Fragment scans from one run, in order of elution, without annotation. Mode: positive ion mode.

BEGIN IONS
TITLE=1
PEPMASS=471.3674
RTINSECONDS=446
87.045 5
95.084 5
107.048 5
109.106 5
123.965 4
124.124 8
141.016 4
143.016 4
147.117 5
165.123 7
208.263 9
210.933 5
212.961 8
216.193 7
217.111 5
221.132 4
223.966 4
229.097 5
235.167 5
248.963 5
252.911 4
303.221 5
313.274 4
346.096 6
379.313 4
390.285 4
405.280 6
407.326 5
410.378 4
425.136 4
449.991 8
468.339 4
468.538 8
469.282 6
469.343 7
471.361 100
END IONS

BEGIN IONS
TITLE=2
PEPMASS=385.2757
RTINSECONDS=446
85.100 5
132.995 16
143.013 97
143.070 6
145.131 4
157.027 12
162.078 5
171.016 6
171.041 10
181.986 5
197.060 5
199.074 10
205.191 5
206.021 6
213.083 6
225.045 7
225.134 4
253.102 6
256.727 6
265.143 6
268.231 7
271.121 11
320.298 5
322.312 11
329.293 5
345.958 4
351.263 6
365.253 8
369.255 5
376.818 6
383.282 86
383.336 10
385.271 100
END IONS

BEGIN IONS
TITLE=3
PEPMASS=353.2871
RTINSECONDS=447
75.026 15
77.006 16
78.006 3
99.062 10
100.068 4
101.041 4
103.061 3
109.102 3
111.062 5
113.076 7
115.054 5
117.073 8
118.072 5
121.065 5
131.087 13
147.084 7
240.235 5
295.279 7
313.291 30
314.293 5
331.303 100
332.306 20
336.318 3
350.313 4
END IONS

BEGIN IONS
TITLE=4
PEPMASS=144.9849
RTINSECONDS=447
103.957 3
121.966 100
123.963 3
131.963 15
144.982 28
END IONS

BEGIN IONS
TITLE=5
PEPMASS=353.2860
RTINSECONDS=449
75.026 6
77.007 3
79.021 4
95.016 4
97.098 3
99.066 3
101.041 4
117.071 7
125.132 4
131.088 11
145.104 3
147.084 8
251.273 3
254.163 3
265.238 3
284.163 3
285.258 3
313.293 31
314.293 5
331.303 100
332.307 21
349.311 10
350.329 5
351.273 3
353.284 13
END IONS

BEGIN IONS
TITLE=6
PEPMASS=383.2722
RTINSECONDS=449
77.006 6
95.086 6
113.078 7
143.012 7
145.043 13
145.103 13
161.024 9
185.052 7
196.127 5
282.248 8
305.247 7
322.230 8
324.326 8
326.736 6
328.903 8
338.338 6
341.322 10
347.255 9
347.289 7
353.186 8
363.289 12
363.316 16
378.904 6
381.181 7
381.233 5
381.263 6
381.334 73
383.275 100
END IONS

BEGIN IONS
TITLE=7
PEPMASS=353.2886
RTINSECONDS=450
75.026 10
77.006 7
95.016 8
101.042 4
117.075 12
131.091 9
147.085 13
313.293 24
314.296 5
331.303 100
332.304 18
333.316 3
349.312 7
END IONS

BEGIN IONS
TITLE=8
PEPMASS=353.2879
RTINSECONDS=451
77.005 11
93.036 4
95.015 8
97.098 3
99.061 5
107.050 4
117.073 12
131.091 11
135.084 5
145.102 3
147.085 5
295.278 4
313.290 23
314.295 5
331.302 100
332.303 20
349.310 10
353.285 11
END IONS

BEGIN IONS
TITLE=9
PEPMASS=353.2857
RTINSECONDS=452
77.005 7
93.039 5
95.015 12
99.060 7
111.062 5
111.117 3
113.075 4
117.074 14
121.072 3
125.136 3
129.074 3
131.091 9
147.084 5
149.100 4
295.281 5
313.292 23
314.290 5
331.302 100
332.305 22
349.313 11
END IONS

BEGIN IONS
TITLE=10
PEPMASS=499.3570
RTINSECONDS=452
97.005 25
105.069 26
108.077 18
142.937 21
149.136 19
155.004 25
171.016 17
177.163 26
187.149 19
191.077 26
203.121 25
212.235 16
243.182 27
249.046 29
259.015 21
273.197 19
283.208 25
299.089 23
320.017 28
325.161 25
331.106 21
331.342 48
349.255 24
350.165 20
359.149 22
369.234 23
387.667 26
425.288 21
478.379 19
484.328 24
486.323 20
496.565 100
497.247 38
497.380 76
END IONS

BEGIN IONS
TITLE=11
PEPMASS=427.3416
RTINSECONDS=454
75.042 7
113.095 7
125.015 6
127.113 8
169.033 7
171.012 9
188.044 6
230.119 7
235.126 6
319.286 7
324.339 6
338.314 13
373.200 8
385.220 5
386.244 5
407.365 6
425.178 7
425.301 14
427.342 100
END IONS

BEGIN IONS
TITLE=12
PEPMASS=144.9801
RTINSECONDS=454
121.966 100
131.960 13
144.982 40
END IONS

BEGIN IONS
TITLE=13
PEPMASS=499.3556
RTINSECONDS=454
83.087 3
87.048 3
95.082 4
99.119 4
121.030 4
153.004 3
165.093 2
171.020 5
184.960 3
256.103 3
256.188 3
273.028 3
319.309 3
328.261 4
335.014 3
353.067 3
359.288 3
373.303 3
392.338 2
428.357 2
455.354 3
463.255 2
475.431 2
481.351 3
481.408 2
495.592 2
497.233 9
497.388 13
497.602 5
499.362 100
END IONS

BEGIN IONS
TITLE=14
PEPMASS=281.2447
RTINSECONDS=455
81.033 21
83.087 45
85.026 100
101.057 30
109.102 44
113.056 33
121.099 27
133.100 27
137.132 54
141.125 33
155.139 27
193.163 26
207.208 24
208.105 25
225.215 28
239.236 38
242.280 33
245.231 21
247.238 40
263.232 25
264.239 27
END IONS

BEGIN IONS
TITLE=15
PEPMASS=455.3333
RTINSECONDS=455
104.040 10
125.019 8
143.086 6
155.025 8
185.068 8
188.981 6
191.070 7
195.097 9
215.096 4
228.115 5
231.941 11
261.212 8
435.365 5
437.357 5
453.331 13
455.332 100
END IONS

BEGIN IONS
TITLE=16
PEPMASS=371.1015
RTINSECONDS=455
89.058 5
91.057 12
119.085 5
153.005 6
167.053 4
190.134 4
229.002 5
240.946 5
243.218 6
249.987 4
266.999 16
268.980 6
269.978 6
281.047 10
285.006 31
285.047 6
285.982 7
286.012 15
287.010 12
299.061 27
301.226 5
309.275 5
310.302 6
325.181 5
330.328 5
331.318 6
341.299 8
352.329 5
355.071 100
356.070 49
357.070 22
358.068 5
359.287 6
368.802 4
369.283 25
371.102 15
END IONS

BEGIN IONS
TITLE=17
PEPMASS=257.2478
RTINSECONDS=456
81.071 16
85.096 14
97.064 13
97.102 5
103.077 5
121.092 8
139.110 10
172.047 8
176.154 8
195.117 8
219.202 5
234.049 5
257.250 100
END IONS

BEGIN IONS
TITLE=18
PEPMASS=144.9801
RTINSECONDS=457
121.966 100
131.963 12
144.981 24
END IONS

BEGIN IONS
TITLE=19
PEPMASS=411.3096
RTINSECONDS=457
123.043 7
142.075 7
158.982 5
175.145 7
303.224 6
332.163 6
332.278 8
333.867 4
393.255 6
394.369 12
395.231 5
409.248 8
409.287 10
409.322 6
411.311 100
END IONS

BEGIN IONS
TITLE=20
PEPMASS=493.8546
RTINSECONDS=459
101.089 33
115.078 50
116.081 45
117.090 100
121.101 47
124.087 32
133.080 53
145.086 64
157.124 97
175.134 72
181.085 34
188.105 32
195.147 46
196.063 42
205.142 34
222.112 43
233.178 36
240.115 34
297.185 39
312.940 58
331.209 49
357.345 36
373.214 32
374.277 32
452.912 34
456.192 32
460.818 43
473.875 46
474.377 38
475.261 36
475.404 32
476.414 33
485.823 32
491.253 38
491.336 39
492.338 37
END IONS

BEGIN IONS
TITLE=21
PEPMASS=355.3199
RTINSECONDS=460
75.027 15
77.005 10
79.021 5
85.100 4
93.037 8
95.015 13
99.063 10
113.079 6
117.072 16
121.069 4
131.087 20
132.092 4
145.104 7
147.084 9
149.103 4
295.282 8
296.288 3
313.293 35
331.303 100
332.304 35
333.302 7
349.312 14
353.278 7
355.320 17
END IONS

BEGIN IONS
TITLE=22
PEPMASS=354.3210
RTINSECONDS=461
75.026 11
77.005 16
79.020 5
95.015 7
97.104 5
99.062 4
107.053 3
113.076 6
117.072 13
125.132 4
131.089 13
135.087 3
147.083 8
313.292 17
314.292 12
331.304 100
332.305 16
349.309 7
354.317 41
END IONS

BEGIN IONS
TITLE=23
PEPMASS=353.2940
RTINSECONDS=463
75.026 8
77.006 10
93.036 5
95.017 10
97.046 3
97.101 5
99.062 6
113.078 5
117.073 7
121.067 3
127.095 5
131.088 13
135.083 4
145.107 3
163.113 4
295.278 4
313.292 29
314.299 6
331.303 100
332.306 18
333.303 4
349.314 9
END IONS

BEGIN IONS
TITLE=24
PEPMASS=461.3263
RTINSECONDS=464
75.045 6
89.057 9
101.094 5
132.101 6
137.011 8
147.071 6
150.051 10
166.089 14
171.016 5
207.045 5
207.172 7
223.069 6
225.046 8
263.195 8
271.264 6
280.128 8
297.071 5
300.245 7
305.242 11
311.305 6
329.294 6
403.327 7
413.272 7
425.306 4
427.337 5
441.247 5
441.322 5
445.360 5
458.315 5
458.553 5
459.383 5
461.323 100
END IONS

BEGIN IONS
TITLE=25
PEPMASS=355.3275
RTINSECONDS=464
75.027 13
77.005 17
79.019 5
89.040 8
93.036 7
95.016 11
99.061 6
107.051 3
113.079 8
117.072 12
118.076 4
121.069 5
129.073 6
131.088 17
132.093 5
145.109 5
147.086 4
167.108 4
295.277 4
313.291 26
314.295 9
331.232 4
331.302 100
332.305 37
333.304 13
334.304 4
349.311 12
350.311 4
353.277 7
355.323 14
END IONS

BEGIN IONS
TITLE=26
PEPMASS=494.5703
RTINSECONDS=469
88.051 5
109.099 2
123.113 3
133.100 4
145.105 3
157.119 3
176.150 4
196.100 3
201.079 2
211.152 2
225.118 5
229.220 3
232.053 3
283.176 3
302.717 3
310.237 4
313.185 2
323.213 4
353.298 4
369.236 3
407.286 3
433.346 4
447.180 3
459.331 4
468.333 2
475.367 3
475.478 2
476.419 4
488.505 2
491.344 4
491.466 2
492.570 4
494.570 100
END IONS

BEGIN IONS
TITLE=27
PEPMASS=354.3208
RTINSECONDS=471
75.025 8
77.006 10
85.100 3
95.016 6
99.062 4
99.119 3
101.039 3
113.079 3
117.072 8
121.068 4
131.088 8
135.086 6
147.084 7
295.281 4
313.295 12
314.299 4
331.303 100
332.307 28
333.303 4
349.302 5
354.320 52
END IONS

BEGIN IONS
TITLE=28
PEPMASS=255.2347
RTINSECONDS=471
79.055 6
97.098 4
110.104 5
195.121 7
213.116 6
237.185 4
255.233 100
END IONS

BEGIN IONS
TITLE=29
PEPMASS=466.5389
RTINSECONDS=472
77.006 3
83.085 2
89.059 2
125.101 3
131.068 2
133.083 3
135.116 2
158.034 3
171.114 4
175.154 2
212.946 3
226.039 3
267.136 2
270.321 2
298.079 2
301.065 2
392.335 4
400.360 2
403.321 2
407.302 3
418.379 3
419.374 2
421.351 3
445.365 3
447.342 3
449.357 2
452.381 4
455.318 3
466.535 100
END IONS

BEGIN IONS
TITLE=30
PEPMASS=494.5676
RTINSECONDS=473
121.009 3
133.086 3
137.006 3
138.009 3
149.057 3
153.999 3
169.204 4
184.076 2
221.145 3
239.048 3
239.106 2
250.900 3
270.314 3
272.700 4
282.279 2
285.277 3
311.295 2
394.301 2
417.387 4
435.363 2
439.019 4
471.796 2
475.302 3
475.362 3
475.408 8
484.357 3
487.804 2
492.286 3
492.336 5
492.583 4
494.566 100
END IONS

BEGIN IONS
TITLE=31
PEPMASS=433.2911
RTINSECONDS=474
103.078 8
118.999 8
153.010 11
157.031 9
166.987 8
167.069 9
171.016 17
173.016 10
178.999 13
179.999 8
180.984 14
194.999 38
195.043 8
196.000 18
196.976 21
197.013 30
198.993 19
213.008 11
214.987 25
215.992 18
216.997 11
229.004 27
231.004 8
232.996 10
233.992 8
251.142 9
267.093 11
283.085 13
299.077 14
301.098 8
411.281 8
415.193 10
415.305 9
431.302 13
431.371 21
433.295 100
END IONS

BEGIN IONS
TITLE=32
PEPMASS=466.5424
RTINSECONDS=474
95.047 80
133.078 43
134.088 48
166.946 39
203.178 48
205.123 70
227.199 52
228.015 45
239.143 59
240.267 48
243.287 59
267.143 45
270.321 52
271.006 41
271.316 52
278.157 64
285.220 70
286.157 48
301.051 39
313.218 68
327.254 57
357.177 64
367.320 43
403.314 59
408.276 59
419.096 43
421.232 55
447.192 43
447.343 48
451.198 50
452.360 43
464.331 100
END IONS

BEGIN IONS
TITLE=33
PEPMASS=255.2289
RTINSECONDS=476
81.070 10
87.044 5
97.102 5
167.148 7
198.074 6
219.116 6
255.231 100
END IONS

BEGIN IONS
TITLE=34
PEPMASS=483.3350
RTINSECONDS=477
79.056 8
87.045 9
89.062 7
140.939 6
196.050 5
203.130 9
215.182 5
219.034 5
221.033 5
235.093 4
235.167 6
239.118 5
273.244 7
300.307 5
302.140 4
327.288 5
340.293 5
391.359 4
416.197 6
425.381 6
443.352 4
444.140 5
464.372 4
467.395 9
480.313 5
480.511 5
480.561 12
481.239 8
481.300 4
481.330 6
481.352 7
481.559 16
481.814 4
483.330 100
END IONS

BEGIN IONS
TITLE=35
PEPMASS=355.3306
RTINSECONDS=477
75.029 13
77.005 26
78.004 4
85.044 11
93.037 7
95.014 20
99.063 16
105.055 4
107.052 8
109.099 4
111.113 6
113.078 8
115.057 5
117.072 39
118.076 10
125.060 4
127.095 9
131.088 28
135.081 10
145.105 5
147.084 28
181.199 5
202.167 4
285.255 6
293.228 4
295.285 13
296.278 5
313.289 25
314.295 8
315.302 5
331.303 100
332.303 46
333.304 9
349.311 7
350.295 4
353.284 7
END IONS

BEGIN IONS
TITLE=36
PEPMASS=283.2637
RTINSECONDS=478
81.073 4
85.023 5
94.075 6
95.086 5
101.056 9
105.035 7
107.085 5
112.119 6
115.074 5
121.102 4
125.099 7
134.103 6
144.135 4
151.154 6
180.171 3
213.134 4
222.887 3
235.209 3
242.128 4
243.884 5
283.266 100
END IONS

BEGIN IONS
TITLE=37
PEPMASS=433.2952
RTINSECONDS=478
98.983 25
117.962 15
151.075 8
164.983 9
171.010 8
178.982 15
178.992 17
179.104 8
182.971 10
183.000 8
183.994 8
194.996 55
196.202 8
196.973 25
197.009 40
198.989 13
204.182 9
210.988 20
213.005 24
214.010 9
214.983 28
216.985 14
217.012 14
229.002 39
230.001 8
230.975 12
247.007 13
267.085 13
273.289 13
281.107 14
330.723 11
361.025 9
415.210 8
431.349 17
431.374 12
433.297 100
END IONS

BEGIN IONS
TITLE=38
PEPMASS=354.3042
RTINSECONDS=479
75.024 8
77.005 15
79.021 4
83.085 5
93.035 3
95.016 10
99.063 6
117.074 17
131.089 18
147.084 11
295.281 5
313.291 28
314.291 13
331.304 100
332.307 28
333.305 5
349.310 14
END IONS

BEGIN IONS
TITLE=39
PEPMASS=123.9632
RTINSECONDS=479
123.054 6
123.964 26
124.040 18
124.086 100
END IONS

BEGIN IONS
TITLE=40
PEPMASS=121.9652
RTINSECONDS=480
121.103 4
121.966 100
122.069 5
122.097 23
END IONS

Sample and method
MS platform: maXis
Study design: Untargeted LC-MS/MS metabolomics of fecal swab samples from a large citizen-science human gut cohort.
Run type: blank
Project: AmericanGut3K dataset
Repository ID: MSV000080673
